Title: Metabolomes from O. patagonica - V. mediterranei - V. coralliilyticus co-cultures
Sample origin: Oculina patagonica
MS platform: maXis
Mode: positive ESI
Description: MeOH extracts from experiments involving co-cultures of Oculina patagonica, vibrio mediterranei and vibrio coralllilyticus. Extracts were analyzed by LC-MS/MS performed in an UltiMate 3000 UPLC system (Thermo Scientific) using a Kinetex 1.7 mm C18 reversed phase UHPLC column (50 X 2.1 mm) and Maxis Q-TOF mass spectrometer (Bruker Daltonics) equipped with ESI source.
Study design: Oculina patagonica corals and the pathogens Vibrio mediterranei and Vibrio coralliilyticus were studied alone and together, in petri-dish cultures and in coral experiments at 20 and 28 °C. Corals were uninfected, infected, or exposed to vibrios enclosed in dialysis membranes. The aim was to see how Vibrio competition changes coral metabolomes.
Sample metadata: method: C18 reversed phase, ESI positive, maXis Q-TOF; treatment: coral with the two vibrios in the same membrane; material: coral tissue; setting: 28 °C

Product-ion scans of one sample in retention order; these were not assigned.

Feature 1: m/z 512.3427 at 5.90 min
# m/z	relative abundance
98.988	5
107.062	5
107.094	6
117.077	5
137.144	6
145.099	6
153.121	5
177.155	4
184.077	9
266.296	33
267.292	12
284.287	6
284.309	5
308.297	7
340.329	100
341.321	36
342.341	5
358.352	7

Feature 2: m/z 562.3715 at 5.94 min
# m/z	relative abundance
104.052	10
104.110	63
132.085	6
132.105	44
133.103	8
150.094	6
178.114	12
313.200	6
378.269	6
399.358	8
402.202	6
415.173	6
421.233	7
434.368	10
435.350	7
525.312	7
545.196	9
562.376	100

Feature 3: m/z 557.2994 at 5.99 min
# m/z	relative abundance
95.086	12
109.030	4
109.104	9
137.135	8
165.164	5
191.002	8
239.239	48
240.238	16
257.251	15
313.273	100
314.278	26
315.278	7

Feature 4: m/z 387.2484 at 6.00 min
# m/z	relative abundance
107.125	11
124.039	16
125.001	15
131.080	13
133.100	12
141.069	11
149.059	9
157.045	10
173.002	12
193.081	10
211.148	11
232.043	11
286.213	12
307.155	9
313.156	11
327.148	10
385.227	45
387.244	100

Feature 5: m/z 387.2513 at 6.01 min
# m/z	relative abundance
111.079	62
120.095	40
147.065	52
149.010	56
160.921	47
161.095	41
161.131	97
182.107	50
185.129	81
191.144	67
225.040	40
227.079	57
245.227	58
268.208	51
305.151	45
347.695	47
385.213	68
385.249	100

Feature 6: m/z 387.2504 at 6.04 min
# m/z	relative abundance
137.099	10
144.107	11
151.978	14
164.116	11
186.058	10
226.938	9
243.128	16
255.036	14
265.160	12
291.175	18
293.179	13
296.236	14
299.156	12
321.169	9
341.165	10
349.167	7
385.230	16
387.251	100

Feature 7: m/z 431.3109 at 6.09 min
# m/z	relative abundance
106.051	38
124.999	9
135.124	18
137.132	11
145.061	100
177.171	14
182.143	11
199.064	11
215.102	9
224.207	13
233.232	25
238.217	11
280.261	37
281.269	15
298.273	12
333.243	9
396.319	9
413.295	12

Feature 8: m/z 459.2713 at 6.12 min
# m/z	relative abundance
113.020	18
120.958	24
169.048	19
176.951	26
176.996	100
192.956	22
196.078	18
210.111	18
221.138	18
251.062	19
253.191	18
293.137	20
320.225	19
373.196	20
413.230	48
417.240	74
419.248	22
433.216	27

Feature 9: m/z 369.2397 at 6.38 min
# m/z	relative abundance
95.088	31
105.072	37
119.088	36
121.100	67
135.118	32
137.092	31
145.097	39
159.122	47
161.137	53
169.101	37
175.146	31
214.169	41
216.172	30
251.140	29
305.209	30
329.252	52
367.213	55
369.240	100

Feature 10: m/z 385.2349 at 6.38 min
# m/z	relative abundance
107.102	9
110.979	8
147.114	8
151.118	9
165.003	14
169.101	8
188.144	8
193.047	8
203.022	8
209.044	8
209.121	9
217.083	8
236.235	8
279.075	9
337.215	7
339.190	21
367.190	22
385.232	100

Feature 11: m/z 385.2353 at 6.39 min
# m/z	relative abundance
98.103	6
121.102	5
124.991	5
125.090	6
139.056	5
145.095	5
156.102	5
169.103	6
181.101	6
185.141	5
194.007	7
207.164	6
235.174	5
253.070	7
255.091	5
367.184	7
383.277	5
385.235	100

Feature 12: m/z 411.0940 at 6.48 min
# m/z	relative abundance
105.064	6
121.105	7
205.079	6
209.033	10
224.068	7
225.043	6
225.125	9
226.048	13
227.040	12
227.062	10
228.046	15
239.043	6
241.189	5
289.149	6
291.132	5
301.060	15
302.064	9
411.090	100

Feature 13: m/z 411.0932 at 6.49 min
# m/z	relative abundance
105.070	7
107.083	5
133.100	5
170.050	5
199.041	5
207.028	5
209.027	14
211.028	5
215.056	5
223.065	5
225.042	21
225.063	13
226.048	6
227.044	18
228.067	6
247.144	5
302.060	6
411.095	100

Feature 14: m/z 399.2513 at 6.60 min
# m/z	relative abundance
99.041	17
131.091	17
146.108	17
161.009	16
161.128	16
182.126	13
191.004	17
225.158	15
239.107	14
239.141	23
245.176	13
246.028	14
270.973	13
274.076	20
274.935	13
289.104	17
312.177	13
399.248	100

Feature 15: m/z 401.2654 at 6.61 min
# m/z	relative abundance
111.084	12
131.087	21
145.103	19
166.007	12
180.996	17
209.134	16
226.025	13
229.082	14
254.077	13
293.220	16
299.163	14
316.108	12
321.132	16
345.220	13
383.316	14
399.247	37
399.280	14
401.260	100

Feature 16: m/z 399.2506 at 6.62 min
# m/z	relative abundance
98.982	8
99.988	8
135.115	10
149.092	7
167.110	10
173.125	7
178.127	10
191.169	11
202.105	12
214.160	7
222.199	7
225.109	7
241.077	9
243.133	9
302.180	8
310.957	8
393.196	7
399.249	100

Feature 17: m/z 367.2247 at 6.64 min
# m/z	relative abundance
95.082	15
99.105	19
105.068	29
107.085	18
120.077	15
121.087	13
131.074	22
131.085	24
145.087	14
152.147	14
158.112	16
159.117	14
175.048	19
179.144	13
195.115	13
273.219	16
349.280	22
367.221	100

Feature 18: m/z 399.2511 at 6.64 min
# m/z	relative abundance
95.050	13
128.062	11
129.071	13
133.098	13
135.125	12
145.104	11
179.143	14
184.076	13
185.134	12
187.110	12
190.200	18
193.080	14
240.182	15
279.276	15
295.088	12
301.116	12
357.213	12
399.252	100

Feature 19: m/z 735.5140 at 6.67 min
# m/z	relative abundance
367.225	5
369.240	100
370.245	22
371.256	42
372.260	8
385.294	5
389.266	16

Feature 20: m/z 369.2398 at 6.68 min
# m/z	relative abundance
117.068	5
121.102	6
122.106	7
143.089	5
145.106	5
161.131	5
179.097	5
179.134	5
180.147	6
188.153	5
190.010	7
225.163	6
234.199	6
272.222	5
275.098	5
329.275	6
331.273	9
369.240	100

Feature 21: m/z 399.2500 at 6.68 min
# m/z	relative abundance
98.982	19
135.117	17
156.025	7
177.144	11
181.084	9
187.145	9
211.110	9
217.124	6
223.052	10
285.176	8
291.232	8
311.219	10
319.183	10
333.218	10
339.267	7
359.215	15
379.136	6
399.251	100

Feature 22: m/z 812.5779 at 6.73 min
# m/z	relative abundance
155.010	10
184.073	6
198.055	8
294.316	77
295.319	12
312.325	24
313.325	7
349.274	24
350.280	7
369.239	6
392.293	14
448.321	29
449.321	5
463.282	5
466.333	100
467.272	5
467.331	26
468.338	6

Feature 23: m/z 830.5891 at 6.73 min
# m/z	relative abundance
155.012	11
198.053	5
294.316	62
295.321	14
312.327	33
313.330	5
392.290	7
445.270	5
448.320	27
449.324	5
466.330	100
467.334	29
468.341	5
473.302	4

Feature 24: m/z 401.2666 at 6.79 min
# m/z	relative abundance
127.074	4
147.079	4
149.094	3
155.090	3
160.080	4
165.034	5
167.069	5
183.000	5
191.029	4
196.984	3
287.200	3
301.176	3
311.310	4
371.257	3
399.260	5
399.306	13
399.379	4
401.265	100

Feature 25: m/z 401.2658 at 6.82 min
# m/z	relative abundance
115.088	8
140.982	8
149.097	8
151.980	10
155.013	18
165.023	13
173.136	8
184.991	9
202.107	7
228.091	8
278.078	8
304.200	8
312.103	8
325.914	8
385.203	11
395.987	7
399.248	11
401.266	100

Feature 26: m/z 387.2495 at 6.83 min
# m/z	relative abundance
105.074	22
121.103	12
132.092	11
138.057	12
161.093	15
169.072	12
204.149	16
213.163	11
219.177	16
223.065	20
252.152	19
263.100	13
293.185	16
295.146	12
300.266	11
321.244	11
371.250	12
385.286	100

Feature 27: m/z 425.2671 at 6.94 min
# m/z	relative abundance
116.994	6
117.068	7
131.067	6
147.082	9
148.126	6
171.113	13
182.072	7
185.097	6
187.150	9
199.111	6
213.124	6
223.144	6
226.156	7
256.259	6
257.192	6
336.286	6
365.199	8
425.265	100

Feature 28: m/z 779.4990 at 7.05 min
# m/z	relative abundance
399.250	32
400.251	9
401.243	100
402.245	24

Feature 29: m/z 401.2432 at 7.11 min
# m/z	relative abundance
159.120	12
161.137	11
171.124	9
175.115	10
176.995	11
187.149	17
189.050	10
197.131	8
249.080	8
271.175	12
313.196	8
339.313	9
341.179	8
354.206	14
367.151	9
399.249	16
399.314	23
401.244	100

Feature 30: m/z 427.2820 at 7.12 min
# m/z	relative abundance
107.088	4
119.084	4
121.096	5
131.089	4
140.107	4
159.079	4
163.111	4
172.117	5
185.132	4
197.136	6
200.146	4
211.112	5
250.044	5
267.173	5
273.265	4
303.246	4
321.227	5
427.281	100

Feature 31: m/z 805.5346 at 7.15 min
# m/z	relative abundance
184.078	4
397.272	5
401.242	38
402.247	4
427.282	100
428.283	24

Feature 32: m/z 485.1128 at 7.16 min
# m/z	relative abundance
207.032	5
209.029	5
223.064	7
224.067	6
225.048	8
226.045	10
227.040	15
268.998	3
282.057	5
283.041	4
299.062	5
300.058	4
301.058	12
357.068	6
357.241	16
358.240	5
483.310	19
485.112	100

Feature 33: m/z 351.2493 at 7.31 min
# m/z	relative abundance
95.087	18
95.100	19
109.087	18
109.102	31
121.100	34
124.122	20
129.067	15
131.087	17
149.131	23
175.130	17
177.129	69
193.167	17
194.050	16
219.211	20
221.115	100
310.277	43
311.192	15
349.264	26

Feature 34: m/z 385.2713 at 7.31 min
# m/z	relative abundance
95.077	10
105.070	15
119.085	13
120.092	9
121.104	16
131.087	16
133.103	21
147.122	12
159.125	11
161.132	18
174.132	13
178.134	10
192.186	10
229.164	10
275.204	17
290.212	10
383.249	10
385.270	100

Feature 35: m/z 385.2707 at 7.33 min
# m/z	relative abundance
111.075	18
133.101	11
147.114	14
149.137	16
150.134	12
157.048	12
158.102	11
191.108	10
199.146	11
207.119	17
216.046	12
234.141	14
254.200	13
287.241	16
343.186	11
354.258	16
383.230	11
385.274	100

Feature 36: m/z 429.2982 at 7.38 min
# m/z	relative abundance
109.102	14
118.073	9
120.096	8
145.102	8
149.137	10
156.093	8
159.113	13
161.097	13
170.103	10
197.133	9
199.120	8
215.135	8
245.194	7
269.152	8
285.180	10
349.287	10
409.322	9
429.300	100

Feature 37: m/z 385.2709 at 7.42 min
# m/z	relative abundance
95.084	11
131.078	11
135.125	10
136.074	7
153.118	10
160.119	9
175.159	11
181.000	7
187.006	7
189.037	9
196.072	7
225.165	7
276.173	10
331.182	7
355.285	8
378.808	7
383.264	100
385.266	33

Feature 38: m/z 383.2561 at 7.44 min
# m/z	relative abundance
105.067	11
119.084	7
135.069	9
135.112	9
149.007	7
157.104	24
158.102	7
172.122	9
195.121	7
197.136	8
199.068	7
211.147	8
250.173	10
275.195	10
363.302	22
381.249	21
381.336	10
383.259	100

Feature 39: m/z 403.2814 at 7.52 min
# m/z	relative abundance
97.064	26
121.102	15
124.997	19
131.084	19
135.121	18
155.014	24
161.127	18
171.135	22
172.092	22
183.119	26
187.144	31
194.095	22
201.135	16
238.048	16
343.274	17
385.282	100
386.276	16
403.285	25

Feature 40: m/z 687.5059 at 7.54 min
# m/z	relative abundance
256.263	84
271.203	30
288.182	37
333.235	35
346.304	42
369.213	33
376.320	94
377.321	24
394.341	79
395.329	45
510.460	29
526.458	34
528.479	27
544.464	34
545.478	32
562.480	100
563.480	49
564.481	41

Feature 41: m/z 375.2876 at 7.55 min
# m/z	relative abundance
105.070	13
127.096	8
146.105	9
151.150	16
159.115	17
171.015	9
215.176	7
227.103	11
249.146	8
250.171	9
277.180	13
283.085	11
290.154	11
329.249	10
333.999	8
348.147	10
373.297	10
375.287	100

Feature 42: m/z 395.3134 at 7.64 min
# m/z	relative abundance
95.084	18
103.053	11
129.067	10
133.098	17
135.115	10
155.137	10
157.099	58
159.116	31
172.107	9
175.154	11
209.129	11
211.143	10
225.165	18
287.275	11
377.322	10
393.343	26
393.372	12
395.315	100

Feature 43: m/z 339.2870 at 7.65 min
# m/z	relative abundance
95.090	10
121.103	6
123.077	5
135.119	15
165.129	9
177.166	8
203.168	5
207.177	12
210.116	7
235.157	8
235.216	5
255.131	3
296.331	6
339.286	100

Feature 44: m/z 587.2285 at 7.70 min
# m/z	relative abundance
455.222	7
481.211	4
482.211	5
483.220	16
484.231	10
485.186	3
485.229	3
496.192	4
499.207	3
500.223	4
511.211	19
512.216	9
513.210	3
527.204	16
528.214	6
543.239	14
544.240	5
587.227	100

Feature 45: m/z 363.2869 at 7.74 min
# m/z	relative abundance
96.089	20
105.072	19
122.982	36
124.117	15
131.105	14
140.086	14
163.117	15
182.109	17
191.143	24
195.146	19
208.127	22
209.139	14
234.139	14
250.166	14
260.164	16
361.139	15
361.240	100
363.287	30

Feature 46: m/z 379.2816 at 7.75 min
# m/z	relative abundance
95.084	14
98.985	59
109.024	9
131.084	8
149.096	12
155.010	43
193.140	7
231.142	9
233.134	8
235.144	16
249.144	19
250.191	8
251.179	9
268.177	8
277.177	100
296.258	10
377.327	9
379.284	36

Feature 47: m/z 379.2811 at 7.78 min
# m/z	relative abundance
98.983	52
155.013	13
177.131	12
185.136	12
195.118	20
199.110	19
199.147	13
211.157	13
212.152	18
213.168	22
225.164	15
249.148	100
251.142	12
251.178	43
268.184	17
338.304	15
377.244	16
379.279	20

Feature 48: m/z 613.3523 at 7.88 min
# m/z	relative abundance
119.086	50
121.102	57
133.103	42
157.101	97
159.081	44
171.117	79
173.133	78
185.131	48
195.118	100
197.100	49
203.105	55
221.130	43
223.149	53
235.148	45
247.112	57
247.150	55
263.147	53
275.177	55

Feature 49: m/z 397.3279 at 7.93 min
# m/z	relative abundance
105.076	3
123.119	3
136.122	3
157.101	6
162.138	4
171.115	3
175.108	3
175.147	4
178.083	4
184.079	4
199.155	5
211.154	3
213.167	5
225.161	4
239.211	3
273.230	3
377.319	4
397.331	100

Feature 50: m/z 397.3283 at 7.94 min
# m/z	relative abundance
95.089	7
98.988	8
129.065	9
133.098	12
135.065	8
147.114	7
198.143	8
213.161	10
215.183	7
217.193	8
227.140	8
227.162	7
251.182	11
253.193	7
257.237	7
282.224	9
381.312	15
397.328	100

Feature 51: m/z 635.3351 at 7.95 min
# m/z	relative abundance
163.072	3
243.119	3
257.127	3
271.150	3
331.186	3
483.257	4
531.322	7
532.327	4
543.284	6
557.301	10
558.314	6
575.313	54
576.317	21
577.323	4
617.329	3
632.397	4
633.427	8
635.338	100

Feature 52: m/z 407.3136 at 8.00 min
# m/z	relative abundance
98.975	18
138.982	10
140.986	20
147.069	10
157.093	15
158.105	13
173.115	12
173.135	10
183.118	12
189.054	10
189.169	21
209.138	18
215.183	12
224.164	11
250.165	11
299.112	10
313.229	12
407.313	100

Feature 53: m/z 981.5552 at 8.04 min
# m/z	relative abundance
97.070	2
175.148	2
232.946	2
333.251	4
399.242	4
517.275	3
519.362	3
521.390	2
544.308	2
563.365	2
679.334	14
680.326	5
681.324	2
705.345	5
706.349	3
979.632	2
979.674	4
981.553	100

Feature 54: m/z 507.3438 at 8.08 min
# m/z	relative abundance
95.087	12
131.084	13
140.060	11
141.069	10
147.118	18
159.116	15
167.073	13
179.148	10
224.119	11
259.163	11
299.158	15
355.111	10
379.289	14
465.343	36
466.368	12
467.344	20
505.337	38
507.349	100

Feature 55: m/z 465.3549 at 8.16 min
# m/z	relative abundance
185.132	4
189.162	7
191.112	3
191.121	5
208.042	3
209.034	4
215.143	3
225.046	4
294.316	7
310.313	3
358.202	4
404.438	3
444.257	4
462.743	3
463.188	3
463.307	3
463.337	8
465.355	100

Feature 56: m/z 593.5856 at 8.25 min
# m/z	relative abundance
149.047	21
197.220	15
221.086	18
239.093	20
240.098	26
266.999	88
268.997	21
281.054	22
285.011	83
299.063	36
355.071	100
356.064	32
357.067	23
400.981	24
402.989	15
418.991	24
503.244	30
563.253	13

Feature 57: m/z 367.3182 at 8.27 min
# m/z	relative abundance
98.975	5
133.096	7
151.150	3
205.156	5
223.079	2
268.985	8
282.245	6
291.289	3
293.153	3
299.062	6
322.312	5
363.961	2
367.317	100

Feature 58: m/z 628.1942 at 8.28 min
# m/z	relative abundance
223.065	57
224.063	12
225.041	30
248.244	14
262.264	8
267.003	25
281.050	18
285.007	33
287.013	10
299.063	45
301.061	12
355.068	100
356.069	32
357.065	27
359.027	19
359.072	8
486.469	10
504.480	10

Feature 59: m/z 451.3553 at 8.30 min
# m/z	relative abundance
95.088	13
117.069	8
121.092	10
129.067	10
133.101	17
135.122	10
137.086	10
149.060	8
196.977	10
211.166	9
235.176	11
246.133	9
307.173	9
319.227	8
345.195	8
397.304	8
449.328	11
451.351	100

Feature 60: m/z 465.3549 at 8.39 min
# m/z	relative abundance
98.983	7
117.072	6
119.084	3
123.113	3
133.102	3
137.120	2
143.083	2
154.077	2
155.010	13
163.112	3
168.965	3
173.074	3
221.127	3
262.250	2
281.097	3
294.323	4
463.336	4
465.351	100

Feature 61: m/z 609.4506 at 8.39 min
# m/z	relative abundance
115.083	22
145.102	25
149.132	24
157.105	24
159.076	20
159.118	25
171.122	20
173.133	29
175.145	21
237.224	26
241.195	38
243.203	28
259.205	30
277.215	28
351.301	29
369.316	25
607.359	28
609.446	100

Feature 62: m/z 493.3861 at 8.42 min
# m/z	relative abundance
105.076	13
117.080	17
133.101	12
137.101	17
145.066	11
146.101	11
173.135	19
193.198	16
197.132	11
201.862	11
205.146	12
209.075	10
408.810	12
427.336	13
437.385	19
477.409	16
491.372	16
493.384	100

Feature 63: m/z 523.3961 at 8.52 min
# m/z	relative abundance
147.068	10
149.047	8
167.059	12
207.035	27
223.066	30
224.064	8
225.046	85
226.040	19
227.042	19
281.053	49
282.056	14
283.035	8
299.064	93
300.062	23
301.061	28
400.991	9
418.992	9
523.396	100

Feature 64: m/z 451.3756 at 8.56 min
# m/z	relative abundance
95.089	7
121.100	5
129.055	6
131.086	7
141.068	5
147.115	12
153.976	8
161.137	8
170.085	6
183.127	5
199.142	5
203.175	6
207.125	6
252.213	7
271.212	7
287.212	7
339.302	5
451.376	100

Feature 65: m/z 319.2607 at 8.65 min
# m/z	relative abundance
109.103	13
123.079	9
137.094	9
150.009	13
151.121	14
161.131	12
177.123	12
179.142	100
181.180	15
182.055	8
204.102	8
237.150	12
265.088	13
265.180	75
267.201	11
279.225	12
285.222	9
317.304	14

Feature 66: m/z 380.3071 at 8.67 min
# m/z	relative abundance
98.988	11
155.013	23
157.100	15
183.114	19
195.120	44
196.120	38
207.114	20
209.130	58
210.139	21
211.145	13
235.144	11
236.158	25
237.167	14
249.166	31
251.179	100
252.184	31
347.293	11
365.282	12

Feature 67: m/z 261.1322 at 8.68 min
# m/z	relative abundance
120.090	9
175.112	11
215.171	5
216.125	9
218.140	9
223.102	11
261.130	100

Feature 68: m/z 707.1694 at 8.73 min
# m/z	relative abundance
121.099	8
126.023	10
223.066	15
225.061	15
227.035	8
237.125	8
286.998	8
299.077	8
300.073	12
301.057	11
335.186	8
341.017	8
342.042	8
355.072	13
356.070	20
357.073	26
358.068	10
707.171	100

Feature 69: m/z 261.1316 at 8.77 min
# m/z	relative abundance
104.067	5
134.070	10
167.108	14
186.030	12
220.116	10
222.104	12
261.128	100

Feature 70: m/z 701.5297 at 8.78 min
# m/z	relative abundance
109.100	3
149.047	3
153.118	3
184.073	7
190.135	3
207.095	4
299.060	3
349.271	10
349.354	4
350.276	3
355.078	8
356.070	4
359.022	4
451.248	3
640.967	3
698.511	7
699.512	40
701.531	100

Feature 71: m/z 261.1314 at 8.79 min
# m/z	relative abundance
109.103	11
157.097	8
201.141	10
212.073	13
228.120	14
234.160	20
261.129	100

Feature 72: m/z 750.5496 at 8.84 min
# m/z	relative abundance
131.087	18
160.124	14
163.152	22
179.176	13
196.171	13
221.119	14
257.229	13
263.226	14
280.260	32
292.274	24
335.188	25
376.320	20
387.291	22
389.263	15
451.256	15
701.540	13
748.572	14
750.549	100

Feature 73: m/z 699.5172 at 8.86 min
# m/z	relative abundance
109.067	10
126.025	14
134.103	11
147.119	12
148.008	11
184.073	14
303.223	13
335.205	11
349.277	28
350.279	13
355.249	15
366.135	10
427.232	9
448.179	10
487.117	11
682.516	12
697.487	47
699.509	100

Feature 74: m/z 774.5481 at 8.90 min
# m/z	relative abundance
112.037	2
120.051	2
140.067	2
184.074	11
215.181	2
284.245	2
326.277	2
346.275	5
347.268	2
361.272	4
385.234	2
389.249	2
494.323	2
552.920	2
612.494	2
613.489	2
771.501	2
774.545	100
